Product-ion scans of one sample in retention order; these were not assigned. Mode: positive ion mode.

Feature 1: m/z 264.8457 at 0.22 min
112.8920 148
122.0693 56
136.0458 48
144.9920 105
152.0204 999
153.0174 47
154.0161 60
196.8653 43
205.0211 41

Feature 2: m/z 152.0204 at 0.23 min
76.0717 999
77.0747 61
152.0212 157

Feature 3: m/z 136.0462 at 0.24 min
75.9602 28
76.0710 62
94.0634 24
110.0537 20
136.0459 999

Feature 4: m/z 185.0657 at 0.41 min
84.9598 109
98.0569 113
114.0582 113
119.0580 122
125.0594 126
125.0748 135
129.0777 104
140.0452 113
149.0685 435
157.0687 691
157.0958 191
167.0520 187
167.0813 391
185.0693 999

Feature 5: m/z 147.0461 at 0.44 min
86.0565 999
87.0406 488
101.0004 67
119.0137 317
128.0672 141
147.0459 805

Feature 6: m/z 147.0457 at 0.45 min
86.0563 999
87.0400 221
87.0596 66
101.0037 48
119.0137 289
128.0688 138
147.0462 651

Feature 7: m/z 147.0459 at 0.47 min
86.0558 999
87.0409 290
87.0622 44
100.9993 40
119.0146 166
128.0732 50
129.0134 70
147.0459 475

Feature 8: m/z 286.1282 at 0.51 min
85.0276 80
87.0416 77
125.0216 103
133.0459 103
153.0390 222
154.0330 54
180.1134 46
196.0009 64
209.0461 283
227.0277 59
227.0587 131
242.0556 57
258.0346 46
286.1297 999

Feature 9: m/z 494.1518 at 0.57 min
102.0630 51
152.0698 999
153.0723 201
166.0092 55
167.0570 243
222.9889 49
239.0092 40
328.1036 139
331.9880 54
369.0450 48

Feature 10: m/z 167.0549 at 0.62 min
110.0312 31
120.0783 425
121.0817 69
149.0575 28
167.0550 999

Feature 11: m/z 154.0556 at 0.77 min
84.9353 144
112.0478 999
120.0065 328
134.9416 192

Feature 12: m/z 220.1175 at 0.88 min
90.0521 246
113.0592 16
116.0315 42
117.1321 17
124.0752 35
136.9318 31
154.9423 22
172.9547 14
174.1078 15
179.0232 14
184.0966 124
195.9605 20
202.1075 268
220.1187 999

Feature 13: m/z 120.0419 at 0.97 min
78.9818 86
92.0449 126
100.9520 28
120.0415 999

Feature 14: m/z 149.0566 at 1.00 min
103.9453 63
107.0550 53
136.9658 91
149.0592 999

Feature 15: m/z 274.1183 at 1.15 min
93.0432 61
95.0571 61
102.0732 74
110.0664 244
111.0776 64
142.9255 64
156.0760 417
157.0758 84
228.1135 435
232.0062 107
247.9621 64
250.9324 102
256.1049 150
274.1195 999

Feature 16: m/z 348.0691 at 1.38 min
134.0617 123
152.0243 80
172.0352 630
173.0409 107
173.0801 66
237.9957 61
238.0445 46
244.9876 64
266.0228 68
311.0692 68
315.9859 48
323.9287 43
346.0083 75
348.0723 999

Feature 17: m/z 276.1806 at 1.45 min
85.0240 236
145.0475 115
162.0120 98
163.0070 82
163.0548 102
211.9270 65
217.1144 79
218.0372 92
219.1156 79
231.9330 69
234.9425 95
250.9570 52
276.1842 999

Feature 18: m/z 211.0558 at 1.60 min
132.0427 60
141.1028 76
144.0120 95
144.1658 57
162.0116 79
181.9274 57
181.9507 63
186.9808 85
190.9809 101
198.9129 82
211.0584 999

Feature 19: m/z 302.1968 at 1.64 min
85.0237 239
95.0819 70
98.9794 45
103.0220 45
103.0405 65
111.0401 57
120.9604 80
129.0703 52
143.9708 42
225.1059 45
232.9218 42
262.9483 45
296.9247 77
302.1977 999

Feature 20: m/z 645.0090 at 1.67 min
284.8629 156
292.8884 226
331.1848 313
337.1100 200
357.8591 235
409.0654 165
533.6435 339
544.3306 174
551.9412 191
565.3020 322
615.8768 182
631.6870 156
641.4908 174
645.0129 999

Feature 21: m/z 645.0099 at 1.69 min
216.9143 243
401.8036 269
445.9710 256
467.0928 282
499.0010 256
533.8614 243
537.9000 320
549.0744 359
549.9225 282
556.9590 423
576.7510 333
584.9493 269
587.7446 384
645.0166 999

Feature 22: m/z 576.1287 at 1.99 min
174.0207 46
192.0351 73
210.0439 68
218.0129 53
236.0236 145
254.0343 156
327.1014 87
345.1118 45
371.0895 51
397.0695 467
398.0767 93
415.0824 999
416.0872 241

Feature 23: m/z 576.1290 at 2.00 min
180.0638 46
192.0316 71
210.0443 48
218.0122 58
236.0231 139
254.0330 189
327.1030 54
345.1128 55
353.0822 41
371.0890 47
397.0717 464
398.0772 77
415.0812 999
416.0845 242

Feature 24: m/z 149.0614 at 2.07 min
105.0318 999
122.0566 320
137.0541 333
139.0480 573

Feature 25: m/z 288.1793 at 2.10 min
99.0769 107
123.0755 93
125.0832 81
130.0477 95
141.0908 114
147.0767 95
151.0673 83
173.9301 81
229.1061 81
262.0380 90
269.1440 190
270.1234 95
270.1519 88
288.1801 999

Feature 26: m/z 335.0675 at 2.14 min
143.0240 29
148.0789 27
149.0601 76
175.1149 26
199.0163 31
199.1071 28
204.0091 51
206.0210 59
247.0478 62
248.0258 94
248.0596 27
284.1056 44
333.0481 46
335.0685 999

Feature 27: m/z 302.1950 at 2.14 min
75.0440 88
85.0240 227
123.0053 58
123.0802 83
131.8806 53
141.0899 146
180.0109 61
184.0056 61
225.1255 73
243.1260 93
244.0226 187
268.0245 174
286.0360 103
302.1971 999

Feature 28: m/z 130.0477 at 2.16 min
83.0577 23
84.0406 407
130.0476 999

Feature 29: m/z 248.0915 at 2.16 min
83.0594 58
84.0396 239
91.0513 217
101.0677 54
102.0521 67
129.0634 159
130.0485 999
132.0969 65
136.0731 563
179.0688 64
188.0773 47
202.0873 71
219.1158 58
246.1669 61

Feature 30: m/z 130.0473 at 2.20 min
83.0824 26
84.0415 335
130.0479 999

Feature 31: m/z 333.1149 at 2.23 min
86.0878 40
107.0179 47
107.0714 52
124.9210 56
149.0584 222
155.0641 50
175.0994 47
226.9654 56
232.9860 40
248.9646 41
253.0413 56
275.1178 55
280.9940 65
333.1170 999

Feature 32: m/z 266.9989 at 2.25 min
85.0244 254
92.0508 93
105.0295 145
129.0620 174
130.0473 999
131.0484 216
132.0513 171
136.0736 164
147.0731 171
163.0075 196
181.0183 235
199.0241 184
207.0681 580
265.1120 461

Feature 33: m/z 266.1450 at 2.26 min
85.0242 968
101.0747 70
107.0457 112
130.0481 999
136.0736 92
144.0985 114
147.0781 247
148.0818 70
169.0588 204
207.0663 702
240.1255 79
247.1093 70
248.0884 186
262.9940 141

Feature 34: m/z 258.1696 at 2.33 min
85.0255 214
97.0632 29
153.0175 33
161.0528 45
181.0812 55
187.0648 47
197.0809 53
199.0950 198
200.0981 36
202.0260 67
211.1661 35
214.9725 35
258.1729 999

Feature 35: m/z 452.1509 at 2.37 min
152.0875 176
165.0947 61
285.1437 614
286.1480 114
299.1580 77
300.1658 999
301.1714 131
331.1322 188
332.1341 68
452.1504 914

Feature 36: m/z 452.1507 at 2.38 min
152.0880 153
285.1429 290
286.1467 60
299.1588 80
300.1666 705
301.1691 101
331.1307 172
452.1497 999

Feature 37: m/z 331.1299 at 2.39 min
135.0395 54
149.0579 613
150.0601 57
153.0500 54
154.0857 517
168.1104 59
169.0897 52
173.1311 52
177.0565 54
253.1122 93
287.1179 52
300.1663 103
329.1172 87
331.1292 999

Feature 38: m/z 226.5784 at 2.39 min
104.9970 118
120.0065 95
120.0797 92
121.0129 148
122.0231 111
123.0328 132
150.0904 244
151.0872 104
152.0879 140
152.9894 89
166.0679 999
167.0674 118
181.0407 140
182.0489 434

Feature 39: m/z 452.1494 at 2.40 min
135.0245 80
152.0874 186
165.1007 83
253.0916 71
267.1312 241
275.0818 60
285.1444 599
299.1523 79
300.1682 961
301.1685 205
302.1531 82
331.1338 343
332.1267 62
452.1497 999

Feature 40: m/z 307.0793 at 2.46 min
181.0098 148
198.9924 58
199.0211 999
307.0813 463

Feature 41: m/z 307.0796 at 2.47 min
102.0962 81
132.0073 54
151.0725 83
168.9535 77
181.0134 156
199.0215 999
200.0261 116
201.0236 96
204.0534 66
227.0332 75
230.0779 64
275.1599 64
305.1537 77
307.0797 382

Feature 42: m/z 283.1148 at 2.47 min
83.0862 47
137.0849 59
165.0471 47
178.0472 43
199.0409 69
211.1320 45
220.0623 41
234.0478 39
236.1754 51
242.1285 57
255.1037 53
258.2937 67
259.0996 41
283.1163 999

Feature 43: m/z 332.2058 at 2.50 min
120.0807 49
125.0935 126
130.0461 51
149.0577 999
153.0847 73
161.0432 72
171.1055 72
186.0484 82
189.1096 97
255.1320 60
274.1317 52
313.1649 90
330.2011 63
332.2082 683

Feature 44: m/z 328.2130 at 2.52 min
85.0243 199
125.0920 102
151.1127 93
189.0237 93
218.0387 70
226.9933 70
227.1348 80
229.0810 93
268.9909 74
271.1592 93
275.1318 70
310.2009 77
311.1949 112
328.2122 999

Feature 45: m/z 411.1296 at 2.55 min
119.0826 65
141.0159 67
161.0954 263
179.0637 71
189.0944 280
207.1007 999
208.1042 65
209.1075 71
235.1297 54
255.1037 51
316.1482 51
365.1025 55
393.1134 92
411.1265 109

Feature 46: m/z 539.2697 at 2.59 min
122.0220 59
179.0811 124
255.1449 61
307.0866 79
337.1023 74
370.0986 65
417.6786 57
421.0431 57
435.5089 57
496.1898 72
499.8616 72
506.1355 61
536.1848 65
539.2686 999

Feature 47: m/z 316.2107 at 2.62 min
105.0308 87
133.1016 66
141.0555 64
144.0969 72
149.0585 999
150.0598 146
155.1040 52
155.1204 70
159.1122 86
186.9808 64
232.0347 56
255.1354 72
257.1397 52
316.2135 548

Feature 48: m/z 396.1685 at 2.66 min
183.0996 142
202.1184 83
203.1102 999
205.1040 93
217.0872 100
218.0888 147
220.1373 594
221.0734 147
221.1418 88
223.0924 85
324.2098 112
337.1071 293
379.1463 239
396.1682 618

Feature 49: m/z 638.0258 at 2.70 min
232.0861 138
237.1170 108
285.1535 186
313.1495 365
331.1252 160
331.1552 149
333.1492 184
465.7399 177
543.3227 259
575.1779 264
576.1790 180
613.8735 171
632.6898 186
638.0272 999

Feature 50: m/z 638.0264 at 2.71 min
214.0834 100
232.0878 201
313.1573 118
314.1632 105
331.1548 304
486.3067 103
488.5148 103
515.7757 178
543.3300 183
575.1863 166
576.1832 138
589.9999 148
613.8751 103
638.0260 999

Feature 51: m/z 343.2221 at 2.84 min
85.0238 69
144.1010 71
163.0718 151
164.0789 55
197.1145 44
237.0757 50
240.1250 45
298.9962 42
310.1534 45
327.0967 56
341.1094 44
341.1729 50
341.2755 64
343.2214 999

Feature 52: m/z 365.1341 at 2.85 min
142.1263 72
150.0903 102
152.0569 98
159.1150 560
160.0785 90
160.1160 196
168.0956 72
198.0343 123
275.0208 72
286.1357 74
317.1358 74
318.1811 67
363.1471 147
365.1382 999

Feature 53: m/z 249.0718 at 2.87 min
121.0259 51
137.0603 43
142.9999 74
147.0830 51
151.0729 74
152.0491 102
159.0793 64
172.9733 46
176.9100 54
208.9958 69
210.0535 158
215.1434 59
233.1173 41
249.0742 999

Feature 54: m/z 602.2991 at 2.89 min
126.0535 69
138.0529 203
159.1169 139
168.0660 144
186.0749 174
187.0835 74
204.0843 999
205.0906 189
222.1009 152
253.1923 60
283.2386 86
331.2282 144
337.1010 98
380.1204 58

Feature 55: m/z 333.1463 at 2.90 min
120.0829 32
149.0568 161
150.0901 145
151.0961 83
152.0861 111
152.1094 20
168.1015 52
182.0625 368
277.1396 22
295.1473 27
299.1577 30
300.1681 36
331.2065 24
333.1459 999

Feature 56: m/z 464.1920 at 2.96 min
137.0564 45
203.0698 438
204.0737 43
287.1259 50
288.1598 999
289.1645 154
464.1939 752

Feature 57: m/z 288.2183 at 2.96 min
82.0616 15
85.0258 128
127.1107 51
130.0420 15
140.0578 12
145.1140 14
197.1583 22
223.1399 18
229.1426 199
230.1478 28
247.1863 14
263.2578 21
278.1179 14
288.2179 999

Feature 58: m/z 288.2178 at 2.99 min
85.0257 138
96.0410 31
113.0935 33
127.1088 33
135.1160 36
162.1124 38
215.9683 33
229.1083 34
229.1463 122
233.0539 32
239.0826 35
265.0602 31
270.2104 31
288.2183 999

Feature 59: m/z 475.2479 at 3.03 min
109.0981 31
122.0240 42
151.1093 27
157.1027 22
164.0358 46
175.0355 34
223.1059 29
241.1069 25
253.1379 179
254.1462 50
256.1533 38
298.2015 23
407.1440 37
475.2461 999

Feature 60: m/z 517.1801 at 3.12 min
165.1673 47
208.0592 43
259.0959 86
279.0589 105
281.0743 999
282.0804 220
283.1511 46
305.2110 56
515.1441 58

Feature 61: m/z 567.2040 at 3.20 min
141.0153 66
185.0403 226
199.0222 35
229.1169 206
346.8304 37
355.2696 52
361.0729 87
373.2810 141
378.1538 61
389.2656 81
391.1743 405
392.1450 41
392.1773 139
567.2065 999

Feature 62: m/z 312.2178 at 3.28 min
85.0251 599
105.0338 49
123.1116 106
127.0798 50
130.0464 67
147.1152 42
149.0546 56
161.1353 89
163.1481 52
239.9704 61
253.1479 157
255.1599 66
294.1660 45
312.2201 999

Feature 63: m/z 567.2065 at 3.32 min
113.9620 54
162.1109 58
319.2458 58
337.0971 68
355.2706 66
374.2875 62
388.6760 91
390.1338 99
391.1170 64
391.1702 861
391.2543 87
392.1740 327
456.9738 56
567.2061 999

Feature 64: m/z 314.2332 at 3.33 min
85.0254 158
107.0814 18
144.0970 44
149.0570 239
153.1268 36
157.0486 44
253.1431 29
255.1043 27
255.1605 292
256.1610 28
257.0051 18
274.0948 16
312.2224 78
314.2336 999

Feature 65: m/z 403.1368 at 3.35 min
113.1031 50
116.9695 54
160.0229 50
181.0864 69
199.0193 240
227.1023 999
228.1097 148
229.1229 92
279.8403 52
285.2225 59
321.0674 63
348.9854 54
401.2131 54
403.1387 606

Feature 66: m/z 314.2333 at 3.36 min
85.0255 214
97.0601 34
149.0585 494
150.0602 66
153.1268 43
157.0476 45
183.0595 38
252.1048 33
255.1589 319
256.1635 61
259.1654 34
265.1341 32
295.2000 26
314.2339 999

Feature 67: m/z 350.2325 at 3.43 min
85.0247 111
144.0980 6
161.1305 99
162.1344 18
163.1382 6
207.1348 5
291.1595 86
292.1640 34
350.2339 999

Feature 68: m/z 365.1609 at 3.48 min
119.0821 123
141.0142 51
161.1310 999
162.1355 62
173.1404 45
201.1269 161
229.1189 95
237.1247 47
265.1223 41
273.1479 50
280.1006 42
283.1315 80
329.1429 57

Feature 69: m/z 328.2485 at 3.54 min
85.0241 129
132.9669 33
139.1541 45
140.9711 29
167.1452 28
261.0563 31
269.0334 40
269.1355 42
269.1748 71
287.0443 37
300.0673 29
305.0240 31
318.9099 29
328.2500 999

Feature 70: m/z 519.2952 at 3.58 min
123.1148 68
174.9827 68
199.0215 237
217.0286 106
285.2589 106
287.2861 65
309.1585 68
343.1919 106
446.0798 79
447.2955 71
487.5567 84
488.0533 79
492.0399 73
519.2950 999

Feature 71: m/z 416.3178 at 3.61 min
76.0353 250
159.1146 88
162.1143 54
162.1378 59
187.1492 63
190.1864 63
214.9157 55
273.2209 52
323.2693 259
324.2783 57
325.2825 61
341.2838 138
346.9191 59
416.3174 999

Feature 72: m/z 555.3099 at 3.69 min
85.0252 47
130.0831 17
136.0429 16
175.1537 17
183.0680 16
215.1449 16
303.2299 17
333.2169 16
370.8873 17
394.2989 33
405.1101 19
474.9696 23
485.8000 17
555.3107 999

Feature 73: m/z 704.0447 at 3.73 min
247.1297 59
338.1213 59
365.1324 94
411.2507 81
562.7302 59
589.0153 62
623.6596 62
634.4688 70
643.9455 110
644.0114 999
644.1180 56
645.0201 164
661.0316 67
663.0363 67

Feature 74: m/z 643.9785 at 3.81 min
200.9783 585
290.9218 560
326.8886 633
346.8388 755
351.1908 999
384.0914 560
434.2451 755
464.8823 609
474.8729 560
536.8011 658
585.9787 902
606.1319 707
640.4570 585
640.9857 707

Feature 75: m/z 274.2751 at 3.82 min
83.0827 30
142.9369 27
176.1414 30
213.1306 25
215.1537 64
229.9969 27
232.9279 32
236.9875 40
239.9813 30
254.2512 46
255.2489 104
271.1143 25
274.2754 999

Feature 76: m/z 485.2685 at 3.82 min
125.1269 73
162.1131 999
256.9298 96
257.2278 86
272.8869 80
293.0302 89
309.2491 86
323.0414 93
337.8929 89
345.0743 77
404.2630 80
427.1941 93
428.2065 80
446.9770 93

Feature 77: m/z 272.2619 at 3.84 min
88.0678 192
118.9823 192
173.0672 327
193.0052 231
230.9978 375
234.1122 298
254.2493 999
255.2191 154

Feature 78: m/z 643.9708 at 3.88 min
252.9045 500
300.1729 608
346.8893 413
352.9059 543
373.1857 434
506.9080 456
511.8839 413
512.1086 652
528.6842 999
578.5172 500
602.0157 413
625.0226 565
641.3110 456
642.2851 434

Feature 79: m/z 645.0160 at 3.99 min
123.0719 652
246.9646 500
259.1738 586
264.9098 565
331.2010 695
337.1081 999
362.8452 456
414.9350 456
438.8554 673
445.2056 543
533.1827 565
560.7574 500
568.5728 652
582.0973 565

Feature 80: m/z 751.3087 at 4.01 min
100.9459 103
194.9351 64
236.9231 72
274.9279 64
324.8165 64
437.0397 72
437.1471 153
437.1887 999
438.2014 545
622.0345 72
666.9773 100
691.1743 70
708.9916 67
721.2225 86

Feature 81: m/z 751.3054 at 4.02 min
111.9350 176
337.1055 62
382.8202 60
431.9608 52
437.1943 999
438.1897 184
440.0527 57
493.2064 62
505.9066 57
567.9771 52
622.0309 73
633.0152 60
707.0154 65
719.0280 54

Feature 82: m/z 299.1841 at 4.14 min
123.1129 81
140.9983 117
261.1622 62
267.1564 136
270.9252 110
281.0470 71
282.2766 94
282.9004 68
283.1737 52
299.1821 999

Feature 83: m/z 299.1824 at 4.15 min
81.0616 72
207.0259 48
215.9041 59
233.9789 83
239.0930 64
253.1834 206
275.0568 61
279.2290 51
282.2254 61
283.9642 64
285.2944 45
297.1270 45
297.2413 120
299.1832 999

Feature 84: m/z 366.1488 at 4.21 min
160.1368 999
179.0035 758
179.1289 896
195.1256 896
219.9790 654
243.0975 585
246.8544 758
279.9081 585
281.1061 620
282.8193 930
286.9192 585
322.0290 654
340.9790 551
344.0640 654

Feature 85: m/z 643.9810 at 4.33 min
137.0010 392
428.8240 470
450.9836 450
479.8590 411
484.7913 392
522.9567 627
526.0560 490
555.0723 568
564.1491 548
565.1760 411
587.8324 470
603.0374 999
615.6555 548
624.5912 431

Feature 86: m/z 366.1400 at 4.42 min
181.0398 424
185.1120 424
195.9966 549
212.9864 549
271.0756 399
288.9253 724
305.1428 674
313.0628 450
326.1079 450
366.1453 999

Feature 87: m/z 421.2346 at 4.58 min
107.0839 88
146.9773 73
192.9130 66
203.0483 48
222.0691 48
321.1498 91
331.2301 50
337.1190 58
338.8902 63
350.8226 61
365.1241 55
395.0617 50
419.1566 48
421.2343 999

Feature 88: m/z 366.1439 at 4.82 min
160.9064 629
173.9844 592
181.9477 888
215.0129 629
224.1188 592
256.1409 777
262.0342 925
325.1377 814
325.8647 999
328.8912 666
364.2143 629

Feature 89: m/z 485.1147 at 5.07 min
83.0176 25
225.0567 32
283.0826 27
284.0542 29
298.9643 27
299.0862 31
301.0958 24
303.1750 25
369.2768 35
373.0850 45
400.0458 27
483.2950 29
483.3469 22
485.1148 999

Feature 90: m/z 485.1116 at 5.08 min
167.0543 18
210.8547 20
223.0630 28
282.9908 20
283.0483 18
301.0609 17
303.1434 18
327.3453 27
365.1292 30
373.0930 21
445.1656 23
457.0466 18
471.4767 20
485.1133 999

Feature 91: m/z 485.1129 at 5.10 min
123.0801 70
153.0030 89
347.0269 61
361.2306 89
365.1449 77
371.0843 67
394.7833 73
401.2347 86
402.0356 86
405.0081 73
429.1872 70
436.2130 67
482.3073 83
485.1168 999

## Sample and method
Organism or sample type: Homo sapiens
MS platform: maXis
Clinical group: healthy
Material: urine
Study: DrugMetabolism
